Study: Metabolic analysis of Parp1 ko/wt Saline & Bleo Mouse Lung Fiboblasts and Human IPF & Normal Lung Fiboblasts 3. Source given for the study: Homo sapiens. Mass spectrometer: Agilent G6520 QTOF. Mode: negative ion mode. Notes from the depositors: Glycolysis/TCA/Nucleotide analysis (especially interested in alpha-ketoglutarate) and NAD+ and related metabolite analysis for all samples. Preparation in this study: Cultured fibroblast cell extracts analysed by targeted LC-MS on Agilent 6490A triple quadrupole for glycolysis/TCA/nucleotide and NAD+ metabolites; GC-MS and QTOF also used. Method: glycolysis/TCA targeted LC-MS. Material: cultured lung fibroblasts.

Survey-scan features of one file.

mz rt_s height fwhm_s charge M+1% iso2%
1040.038 77 1.1e5 7 1 27 5
982.994 77 2.4e4 11 1 19 -
727.992 77 2.4e4 11 1 15 -
261.059 77 1.3e4 7 1 15 -
896.015 77 1.2e4 11 1 21 -
151.054 77 9.5e3 4 - - -
827.984 77 7.3e3 11 1 17 -
581.956 77 5.4e3 11 - - -
881.024 77 2.9e3 12 - - -
1176.236 77 2.7e3 8 1 38 -
693.970 77 2.5e3 10 - - -
978.974 77 2.4e3 11 - - -
715.972 77 2.2e3 11 1 28 -
305.247 77 2.2e3 11 - - -
305.018 77 2.0e3 15 - - -
303.231 77 2.0e3 11 - - -
785.980 77 1.9e3 7 - - -
935.964 77 1.8e3 6 - - -
253.217 77 1.7e3 24 - - -
1046.003 77 1.6e3 11 - - -
242.176 77 1.5e3 12 - - -
347.008 77 1.5e3 14 - - -
866.998 77 1.3e3 11 1 56 -
1092.143 77 1.2e3 8 - - -
1007.993 77 1.2e3 11 - - -
969.000 78 1.4e3 39 - - -
154.946 81 2.0e3 43 - - -
828.984 81 1.4e3 4 - - -
999.013 81 1.3e3 12 - - -
263.052 81 1.2e3 41 - - -
249.032 85 4.0e3 5 - - -
116.972 89 1.2e3 13 - - -
249.033 97 3.5e3 13 - - -
1005.970 97 1.6e3 28 - - -
402.311 98 1.9e3 5 1 40 36
409.309 100 1.6e3 6 - - -
248.043 106 1.4e3 64 - - -
286.909 107 1.2e3 17 - - -
345.086 107 1.2e3 16 - - -
325.020 108 1.3e3 11 - - -
